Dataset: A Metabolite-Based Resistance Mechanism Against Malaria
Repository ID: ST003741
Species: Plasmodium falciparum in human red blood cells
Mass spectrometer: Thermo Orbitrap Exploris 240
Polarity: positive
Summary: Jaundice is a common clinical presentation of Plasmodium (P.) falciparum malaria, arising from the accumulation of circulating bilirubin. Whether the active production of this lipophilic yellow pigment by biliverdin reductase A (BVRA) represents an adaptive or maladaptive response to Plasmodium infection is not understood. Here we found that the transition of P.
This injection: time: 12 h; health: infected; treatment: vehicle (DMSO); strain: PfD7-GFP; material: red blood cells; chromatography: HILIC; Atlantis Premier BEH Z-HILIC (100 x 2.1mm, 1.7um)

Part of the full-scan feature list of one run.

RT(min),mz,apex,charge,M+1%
14.02,837.3313,8.9e4,1,54
14.02,798.4730,7.9e4,-,-
14.02,888.3506,6.6e4,-,-
14.03,844.2184,9.8e4,2,75
14.03,723.2397,8.2e4,-,-
14.03,797.6855,7.0e4,-,-
14.03,849.0505,6.6e4,-,-
14.03,798.5260,6.0e4,-,-
14.05,839.2737,1.3e5,-,-
14.05,794.0513,1.0e5,-,-
14.05,688.5474,9.7e4,-,-
14.05,804.4180,8.8e4,-,-
14.05,839.7194,7.7e4,-,-
14.05,846.5527,7.3e4,-,-
14.05,840.7764,7.2e4,-,-
14.06,838.6091,1.1e5,-,-
14.06,885.4067,9.8e4,-,-
14.06,802.2608,8.6e4,-,-
14.06,893.8766,8.3e4,-,-
14.06,840.8887,7.9e4,-,-
14.06,886.2918,6.3e4,-,-
14.08,799.9436,8.5e4,-,-
14.08,802.3142,7.2e4,-,-
14.08,759.2009,7.2e4,-,-
14.08,892.8195,6.4e4,-,-
14.08,799.8404,6.0e4,-,-
14.09,841.8339,1.4e5,-,-
14.09,797.8423,1.1e5,-,-
14.09,837.9973,9.1e4,-,-
14.09,805.5815,7.1e4,-,-
14.09,779.6993,6.9e4,-,-
14.11,799.5792,1.5e5,-,-
14.11,894.2885,7.4e4,-,-
14.11,190.1256,5.7e4,-,-
14.12,846.9983,1.2e5,-,-
14.12,896.3481,1.1e5,-,-
14.12,892.0567,8.3e4,-,-
14.12,837.9411,8.0e4,-,-
14.12,798.3151,7.0e4,-,-
14.12,842.9983,5.7e4,-,-
14.14,608.0878,4.3e5,1,17
14.14,843.3870,1.3e5,-,-
14.14,839.6643,9.9e4,-,-
14.14,630.0697,9.6e4,-,-
14.14,794.1026,9.3e4,-,-
14.14,857.2674,9.2e4,-,-
14.14,889.0569,8.8e4,-,-
14.14,889.6448,8.6e4,-,-
14.14,885.5804,7.6e4,-,-
14.14,892.5846,7.4e4,-,-
14.14,204.0862,6.7e4,-,-
14.14,688.5019,5.9e4,-,-
14.16,889.9400,1.5e5,-,-
14.16,892.2331,1.4e5,-,-
14.16,759.6519,1.2e5,-,-
14.16,891.9988,1.0e5,-,-
14.16,794.2618,9.1e4,-,-
14.16,795.9981,7.2e4,-,-
14.16,836.9957,6.6e4,-,-
14.17,841.8889,1.5e5,-,-
14.17,893.4694,1.2e5,-,-
14.17,850.1670,9.2e4,-,-
14.17,291.1294,6.6e4,-,-
14.17,887.7626,6.2e4,-,-
14.19,319.1606,3.0e5,-,-
14.19,842.3337,2.4e5,-,-
14.19,759.4015,1.8e5,-,-
14.19,838.6649,1.6e5,2,62
14.19,888.8204,1.0e5,-,-
14.19,887.4662,8.5e4,-,-
14.19,857.5682,8.2e4,-,-
14.19,837.8846,8.0e4,-,-
14.19,797.7888,7.7e4,-,-
14.19,837.0511,6.7e4,3,75
14.19,800.3678,6.3e4,-,-
14.20,759.5523,1.2e5,-,-
14.20,888.0558,1.2e5,-,-
14.20,857.6694,8.4e4,-,-
14.20,838.4967,7.1e4,-,-
14.20,886.5263,6.7e4,-,-
14.20,896.2308,6.5e4,-,-
14.22,892.9977,1.3e5,-,-
14.22,894.0536,1.2e5,-,-
14.22,894.2894,9.8e4,-,-
14.22,794.6827,8.0e4,-,-
14.22,805.7402,7.7e4,-,-
14.22,894.3458,6.7e4,-,-
14.23,721.4785,1.7e5,-,-
14.23,757.7018,1.4e5,-,-
14.23,838.0521,1.3e5,-,-
14.23,721.5263,9.3e4,-,-
14.23,800.0502,9.0e4,-,-
14.23,844.1612,8.6e4,-,-
14.23,888.2313,8.6e4,-,-
14.23,779.6086,8.6e4,-,-
14.23,887.1713,8.3e4,-,-
14.23,462.1936,5.6e4,-,-
14.25,798.2626,1.8e5,-,-
14.25,375.3210,1.3e5,-,-
14.25,796.4736,1.1e5,-,-
14.25,885.5215,8.7e4,-,-
14.25,842.8876,7.9e4,-,-
14.25,837.2192,7.0e4,-,-
14.25,800.1546,6.7e4,-,-
14.26,890.2323,8.6e4,-,-
14.26,887.2911,8.1e4,-,-
14.26,758.3988,6.1e4,-,-
14.28,441.1101,1.5e5,-,-
14.28,893.9354,1.2e5,-,-
14.28,802.3668,1.2e5,-,-
14.28,756.5506,9.5e4,-,-
14.28,847.1087,8.0e4,-,-
14.28,844.7746,7.6e4,-,-
14.28,795.8935,7.0e4,-,-
14.28,262.1393,6.8e4,-,-
14.29,843.6105,2.0e5,-,-
14.29,204.1338,1.1e5,-,-
14.29,887.3500,8.1e4,-,-
14.29,894.4049,7.4e4,-,-
14.29,793.0504,6.3e4,-,-
14.31,885.4650,1.2e5,-,-
14.31,805.6349,1.1e5,-,-
14.31,794.1022,1.0e5,-,-
14.31,836.3847,8.7e4,-,-
14.31,797.6326,8.2e4,-,-
14.32,842.8312,1.1e5,-,-
14.32,846.6091,9.5e4,-,-
14.32,797.6837,9.1e4,-,-
14.32,893.5845,8.4e4,-,-
14.34,794.1546,1.4e5,-,-
14.34,850.1128,1.1e5,3,150
14.34,890.1162,8.3e4,-,-
14.34,836.3311,6.0e4,-,-
14.35,896.4667,1.7e5,-,-
14.35,794.2084,1.3e5,-,-
14.35,779.3346,7.3e4,-,-
14.35,885.5769,7.1e4,-,-
14.35,895.1694,6.2e4,-,-
14.37,799.6330,9.7e4,-,-
14.37,813.2151,9.2e4,-,-
14.37,723.4301,7.1e4,-,-
14.37,794.3659,6.4e4,-,-
14.39,891.9399,1.5e5,-,-
14.39,799.9444,1.3e5,-,-
14.39,887.8803,1.3e5,-,-
14.39,758.4995,1.1e5,-,-
14.39,261.0364,9.8e4,-,-
14.39,800.2092,7.9e4,-,-
14.39,560.0778,6.6e4,-,-
14.40,843.7217,3.3e5,-,-
14.40,843.6088,3.2e5,-,-
14.40,843.9442,1.9e5,-,-
14.40,794.9464,1.7e5,-,-
14.40,796.0524,1.7e5,-,-
14.40,896.2908,1.6e5,-,-
14.40,891.4098,1.3e5,-,-
14.40,480.2605,1.3e5,-,-
14.40,838.3308,1.1e5,-,-
14.40,839.1093,1.0e5,-,-
14.40,887.8183,1.0e5,-,-
14.40,795.4202,1.0e5,-,-
14.40,842.9423,9.4e4,-,-
14.40,886.5850,9.3e4,-,-
14.40,897.7032,8.6e4,-,-
14.40,278.0629,6.5e4,-,-
14.42,889.8217,3.1e5,-,-
14.42,842.4436,2.9e5,-,-
14.42,718.0104,1.9e5,-,-
14.42,892.2917,1.7e5,-,-
14.42,798.9989,1.7e5,-,-
14.42,840.7214,1.4e5,-,-
14.42,858.2820,1.2e5,-,-
14.42,794.7872,1.2e5,-,-
14.42,802.1547,1.2e5,-,-
14.42,721.0482,1.1e5,-,-
14.42,759.1500,1.0e5,-,-
14.42,793.9984,8.8e4,-,-
14.42,813.1061,8.2e4,-,-
14.42,73.9004,6.1e4,-,-
14.42,792.9442,5.6e4,-,-
14.43,759.4011,3.9e5,-,-
14.43,797.5270,2.5e5,-,-
14.43,896.6434,2.1e5,-,-
14.43,687.0810,2.0e5,-,-
14.43,838.2187,1.6e5,-,-
14.43,805.4754,1.2e5,-,-
14.43,894.3482,1.2e5,-,-
14.43,844.1080,7.7e4,-,-
14.43,848.5562,7.0e4,-,-
14.43,855.7795,6.9e4,-,-
14.45,721.5737,1.8e5,-,-
14.45,234.1443,1.7e5,-,-
14.45,759.6016,1.6e5,-,-
14.45,891.3531,1.5e5,-,-
14.45,885.5221,1.1e5,-,-
14.45,795.9988,1.1e5,-,-
14.45,799.8395,1.1e5,-,-
14.45,892.4109,1.1e5,-,-
14.45,796.6834,9.8e4,-,-
14.45,590.8135,9.1e4,-,-
